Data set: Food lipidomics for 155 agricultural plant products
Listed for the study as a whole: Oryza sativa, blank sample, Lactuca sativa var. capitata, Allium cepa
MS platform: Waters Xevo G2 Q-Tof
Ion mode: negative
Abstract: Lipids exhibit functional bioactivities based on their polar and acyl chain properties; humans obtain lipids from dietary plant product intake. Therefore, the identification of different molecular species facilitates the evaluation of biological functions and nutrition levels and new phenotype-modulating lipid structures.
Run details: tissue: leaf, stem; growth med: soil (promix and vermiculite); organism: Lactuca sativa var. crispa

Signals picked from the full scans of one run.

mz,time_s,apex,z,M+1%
146.967,726,2.9e2,-,-
791.415,726,2.5e2,-,-
139.011,726,2.1e2,-,-
107.025,726,2.1e2,-,-
694.459,726,3.9e2,-,-
699.491,727,3.2e2,-,-
756.441,727,2.1e2,-,-
672.464,727,5.8e2,-,-
144.879,727,3.7e2,-,-
320.713,727,2.9e2,-,-
938.532,728,2.6e2,-,-
937.533,728,2.6e2,-,-
144.884,729,4.6e2,-,-
142.882,729,3.1e2,-,-
187.941,729,2.0e2,-,-
180.842,729,6.7e2,-,-
322.719,729,2.2e2,-,-
195.812,729,1.6e2,-,-
694.440,730,4.0e2,-,-
731.438,730,1.8e2,-,-
670.454,730,3.1e2,-,-
245.946,730,1.8e2,-,-
756.457,730,3.0e2,-,-
673.478,730,2.6e2,-,-
106.045,732,1.9e2,-,-
732.453,732,1.6e2,-,-
793.436,732,2.5e2,-,-
672.471,733,7.2e2,-,-
669.459,733,4.6e2,-,-
130.040,733,2.2e2,-,-
125.037,733,1.9e2,-,-
110.044,733,1.9e2,-,-
109.039,734,6.7e2,-,-
937.532,734,2.0e2,-,-
734.456,734,3.5e2,-,-
699.498,734,1.9e2,-,-
106.040,735,2.2e2,-,-
669.449,735,5.3e2,-,-
791.406,735,2.4e2,-,-
187.944,736,2.7e2,-,-
698.493,736,2.3e2,1,54
814.389,736,1.6e2,-,-
158.977,736,5.7e2,-,-
139.006,736,2.1e2,-,-
769.450,736,1.7e2,-,-
139.011,736,1.8e2,-,-
673.483,737,3.4e2,-,-
100.938,737,3.0e2,-,-
123.059,737,1.9e2,-,-
697.491,737,4.5e2,-,-
734.455,737,2.4e2,-,-
698.481,737,1.8e2,-,-
756.450,737,4.5e2,-,-
670.444,738,2.5e2,-,-
158.975,739,5.0e2,-,-
142.879,739,2.3e2,-,-
322.708,739,1.8e2,-,-
136.053,739,2.4e2,-,-
134.035,739,3.6e2,-,-
144.873,739,3.1e2,-,-
691.435,739,3.1e2,-,-
734.439,739,2.5e2,-,-
697.467,740,4.2e2,-,-
698.486,740,1.6e2,-,-
669.442,740,4.0e2,-,-
148.049,740,2.0e2,-,-
142.886,741,2.7e2,-,-
136.049,741,1.7e2,-,-
669.454,741,6.6e2,-,-
673.490,741,2.7e2,-,-
106.043,741,1.8e2,-,-
672.465,741,6.6e2,-,-
324.713,742,2.7e2,-,-
195.809,742,1.7e2,-,-
734.465,742,1.7e2,-,-
146.966,742,1.7e2,-,-
219.846,742,2.8e2,-,-
144.882,742,4.1e2,-,-
769.445,742,2.0e2,-,-
937.535,743,2.4e2,-,-
670.457,743,2.8e2,-,-
123.056,743,2.2e2,-,-
127.051,743,2.0e2,-,-
144.877,744,2.3e2,-,-
142.881,744,3.1e2,-,-
485.283,744,1.9e2,-,-
139.005,744,2.1e2,-,-
734.473,744,1.8e2,-,-
159.985,745,2.2e2,-,-
137.010,745,1.8e2,-,-
187.941,745,3.3e2,-,-
673.472,745,2.5e2,-,-
201.961,745,2.0e2,-,-
144.881,745,3.9e2,-,-
322.719,745,3.8e2,-,-
952.527,745,2.0e2,-,-
758.460,746,3.6e2,-,-
320.721,747,4.2e2,-,-
109.040,747,7.0e2,-,-
763.453,747,2.3e2,-,-
136.048,747,2.0e2,-,-
133.040,748,1.9e2,-,-
124.049,748,2.2e2,-,-
937.532,748,1.9e2,-,-
669.451,748,5.8e2,-,-
320.716,748,2.6e2,-,-
672.471,748,4.7e2,-,-
134.035,748,2.2e2,-,-
182.841,749,2.9e2,-,-
157.930,749,2.6e2,-,-
781.440,749,1.8e2,-,-
754.433,749,3.4e2,-,-
757.448,749,2.1e2,-,-
698.490,749,2.7e2,1,49
100.931,750,4.4e2,-,-
793.424,750,2.0e2,-,-
753.432,750,2.0e2,-,-
127.047,750,2.5e2,-,-
673.465,751,3.6e2,-,-
120.056,751,1.7e2,-,-
670.445,751,5.2e2,-,-
697.478,751,4.8e2,-,-
158.977,751,4.4e2,-,-
144.878,751,2.8e2,-,-
134.037,751,1.7e2,-,-
791.429,751,1.6e2,-,-
109.039,751,7.0e2,-,-
734.467,752,2.6e2,-,-
106.039,752,2.4e2,-,-
158.973,752,5.5e2,-,-
100.932,753,4.7e2,-,-
759.465,753,1.7e2,-,-
148.053,753,2.1e2,-,-
322.715,753,2.5e2,-,-
692.425,753,2.8e2,-,-
158.977,754,4.0e2,-,-
734.452,754,2.4e2,-,-
195.813,754,1.8e2,-,-
180.836,754,6.9e2,-,-
197.811,754,2.0e2,-,-
148.048,755,2.3e2,-,-
791.401,755,1.9e2,-,-
157.931,755,1.8e2,-,-
158.976,755,3.7e2,-,-
180.838,756,7.2e2,-,-
754.414,756,2.7e2,-,-
761.450,756,1.8e2,-,-
134.894,756,1.7e2,-,-
739.460,756,4.8e2,-,-
324.710,756,2.0e2,-,-
691.442,756,5.7e2,-,-
124.054,756,1.9e2,-,-
780.471,757,2.1e2,-,-
142.883,757,2.5e2,-,-
753.415,757,1.9e2,-,-
322.714,758,2.8e2,-,-
699.495,758,2.5e2,-,-
751.407,758,1.6e2,-,-
672.469,758,6.3e2,-,-
763.458,758,2.5e2,-,-
134.035,759,2.3e2,-,-
144.882,759,3.6e2,-,-
148.052,759,4.2e2,-,-
670.456,759,4.7e2,-,-
769.445,760,2.1e2,-,-
320.718,760,3.2e2,-,-
674.488,760,2.6e2,-,-
791.445,760,1.7e2,-,-
123.055,761,2.6e2,-,-
769.433,761,2.6e2,1,54
729.428,761,2.0e2,-,-
106.043,761,2.6e2,-,-
739.464,761,2.5e2,-,-
138.019,761,1.6e2,-,-
694.455,762,5.5e2,-,-
731.441,762,2.6e2,-,-
734.457,762,2.4e2,-,-
756.434,762,1.7e2,-,-
763.450,763,2.2e2,-,-
125.038,763,1.6e2,-,-
697.483,763,6.7e2,-,-
758.455,763,3.4e2,-,-
144.879,763,3.3e2,-,-
698.470,763,3.2e2,-,-
100.931,763,4.3e2,-,-
791.416,763,3.2e2,-,-
146.966,763,3.1e2,-,-
322.714,764,3.2e2,-,-
699.482,764,3.1e2,-,-
124.049,764,2.0e2,-,-
219.845,764,2.7e2,-,-
146.969,764,2.4e2,-,-
739.445,764,2.4e2,-,-
100.935,764,4.8e2,-,-
144.884,764,2.2e2,-,-
146.878,764,1.7e2,-,-
673.470,765,5.6e2,-,-
187.940,765,3.0e2,-,-
792.413,765,2.2e2,-,-
231.932,765,2.0e2,-,-
756.447,765,2.0e2,-,-
136.050,765,1.8e2,-,-
842.583,765,1.8e2,-,-
763.456,765,1.9e2,-,-
158.976,766,5.3e2,-,-
697.478,766,6.7e2,-,-
134.037,766,2.1e2,-,-
694.448,767,5.7e2,-,-
148.052,767,4.1e2,-,-
187.944,767,2.5e2,-,-
106.041,767,3.1e2,-,-
791.432,767,2.9e2,-,-
219.846,768,2.2e2,-,-
187.937,768,2.2e2,-,-
696.464,769,7.0e2,-,-
180.922,769,2.7e2,-,-
144.882,769,2.4e2,-,-
187.860,769,2.3e2,-,-
182.836,769,2.3e2,-,-
219.850,769,3.0e2,-,-
692.442,770,2.6e2,-,-
952.509,770,5.6e2,-,-
137.011,770,3.6e2,-,-
691.429,770,5.1e2,-,-
939.535,770,4.2e2,-,-
136.055,770,1.7e2,-,-
673.467,771,4.8e2,-,-
320.715,771,3.2e2,-,-
672.472,771,7.0e2,-,-
694.451,771,6.9e2,-,-
673.485,771,3.6e2,-,-
142.879,771,2.1e2,-,-
162.840,772,2.7e2,-,-
109.041,772,4.9e2,-,-
100.931,772,2.7e2,-,-
691.444,773,3.5e2,-,-
106.042,773,2.4e2,-,-
100.935,773,2.2e2,-,-
226.901,773,2.0e2,-,-
123.055,773,1.8e2,-,-
219.846,773,2.6e2,-,-
692.440,774,2.6e2,-,-
109.036,774,3.8e2,-,-
672.478,775,5.3e2,-,-
322.715,775,2.9e2,-,-
137.007,775,2.6e2,-,-
130.963,775,2.3e2,-,-
669.466,775,4.4e2,-,-
320.717,775,2.8e2,-,-
324.711,775,2.5e2,-,-
670.465,775,3.1e2,-,-
318.718,776,1.8e2,-,-
304.917,776,2.9e2,-,-
134.032,776,2.9e2,-,-
698.481,776,2.1e2,-,-
144.881,776,1.9e2,-,-
109.041,777,7.2e2,-,-
182.840,777,1.9e2,-,-
189.007,777,1.6e2,-,-
107.024,777,1.9e2,-,-
210.947,778,1.6e2,-,-
146.966,778,2.7e2,-,-
189.858,778,2.3e2,-,-
160.846,778,2.1e2,-,-
109.043,779,4.2e2,-,-
219.845,779,4.1e2,-,-
132.871,780,1.8e2,-,-
324.719,780,1.9e2,-,-
174.956,781,6.9e2,-,-
162.839,781,3.5e2,-,-
304.913,781,3.5e2,-,-
697.486,781,1.9e2,-,-
669.457,781,5.2e2,-,-
142.881,781,1.9e2,-,-
160.841,781,2.8e2,-,-
130.962,782,2.0e2,-,-
694.460,783,2.5e2,-,-
672.468,784,3.2e2,-,-
189.857,784,2.3e2,-,-
210.950,784,2.9e2,-,-
693.455,785,4.0e2,-,-
304.918,785,3.2e2,-,-
320.718,785,4.0e2,-,-
673.491,785,2.9e2,-,-
146.940,786,1.6e2,-,-
162.841,786,3.1e2,-,-
123.056,787,3.5e2,-,-
219.848,787,3.0e2,-,-
669.456,787,3.2e2,-,-
304.908,787,2.6e2,-,-
130.965,787,2.0e2,-,-
146.965,788,2.8e2,-,-
106.041,788,2.0e2,-,-
695.472,788,5.6e2,-,-
189.860,788,2.3e2,-,-
130.968,788,2.1e2,-,-
132.868,788,3.2e2,-,-
160.844,788,2.4e2,-,-
132.871,789,2.8e2,-,-
144.881,790,2.9e2,-,-
109.040,790,7.1e2,-,-
130.045,790,1.6e2,-,-
693.460,790,3.3e2,-,-
322.716,790,3.1e2,-,-
320.717,791,2.8e2,-,-
160.840,791,2.5e2,-,-
184.916,791,6.3e2,-,-
146.964,791,3.4e2,-,-
696.478,791,2.3e2,-,-
210.950,792,3.3e2,-,-
694.460,792,1.8e2,-,-
174.954,792,4.0e2,-,-
695.470,793,5.2e2,-,-
693.448,793,2.7e2,-,-
210.895,793,1.9e2,-,-
162.837,793,5.1e2,-,-
132.868,793,4.6e2,-,-
320.722,794,3.0e2,-,-
109.043,794,6.0e2,-,-
106.045,794,2.1e2,-,-
136.861,795,2.3e2,-,-
184.918,795,1.6e2,-,-
109.038,796,4.1e2,-,-
322.716,796,2.0e2,-,-
144.883,796,2.7e2,-,-
696.470,796,2.0e2,-,-
671.465,797,3.4e2,-,-
174.955,797,3.2e2,-,-
693.452,797,3.8e2,-,-
276.742,797,2.1e2,-,-
221.847,797,2.0e2,-,-
180.839,797,6.0e2,-,-
142.881,797,2.3e2,-,-
160.842,798,2.2e2,-,-
232.763,798,2.8e2,-,-
228.981,798,1.7e2,-,-
206.972,798,2.2e2,-,-
146.937,799,2.3e2,-,-
693.449,799,2.3e2,1,41
146.963,799,1.9e2,-,-
205.933,799,3.1e2,-,-
174.954,799,3.1e2,-,-
234.762,799,2.2e2,-,-
136.859,800,2.1e2,-,-
137.010,800,2.8e2,-,-
166.910,801,3.2e2,-,-
144.883,801,2.0e2,-,-
695.471,802,2.4e2,-,-
189.857,802,1.9e2,-,-
162.843,802,3.0e2,-,-
203.944,802,2.9e2,-,-
106.040,802,2.3e2,-,-
671.473,803,2.2e2,-,-
391.031,803,3.4e2,-,-
320.721,803,2.6e2,-,-
230.768,803,2.4e2,-,-
136.863,804,3.1e2,-,-
278.741,804,1.8e2,-,-
160.844,804,3.0e2,-,-
109.040,804,6.2e2,-,-
276.740,804,2.1e2,-,-
693.436,805,2.3e2,-,-
174.960,805,3.1e2,-,-
136.861,805,3.2e2,-,-
106.041,805,2.8e2,-,-
142.883,805,2.3e2,-,-
694.453,806,2.9e2,-,-
256.953,806,1.9e2,-,-
144.882,806,1.6e2,-,-
184.920,806,3.2e2,-,-
212.891,806,1.9e2,-,-
137.008,806,1.9e2,-,-
176.841,806,5.1e2,-,-
234.763,806,2.6e2,-,-
669.469,807,1.7e2,-,-
187.864,807,1.8e2,-,-
136.864,807,3.2e2,-,-
178.978,808,1.9e2,-,-
278.736,808,4.4e2,-,-
123.056,808,2.8e2,-,-
234.760,808,3.3e2,-,-
210.950,808,5.4e2,-,-
137.010,809,2.3e2,-,-
146.937,809,2.0e2,-,-
671.476,809,3.2e2,-,-
144.882,809,2.4e2,-,-
166.905,809,2.0e2,-,-
234.764,810,2.0e2,-,-
174.958,810,3.0e2,-,-
322.716,810,2.2e2,-,-
210.946,811,4.0e2,-,-
162.839,811,2.0e2,-,-
176.844,811,6.6e2,-,-
168.909,811,2.4e2,-,-
295.041,811,1.6e2,-,-
136.864,811,3.0e2,-,-
236.760,811,2.3e2,-,-
178.981,812,2.5e2,-,-
180.841,812,5.1e2,-,-
232.758,812,2.1e2,-,-
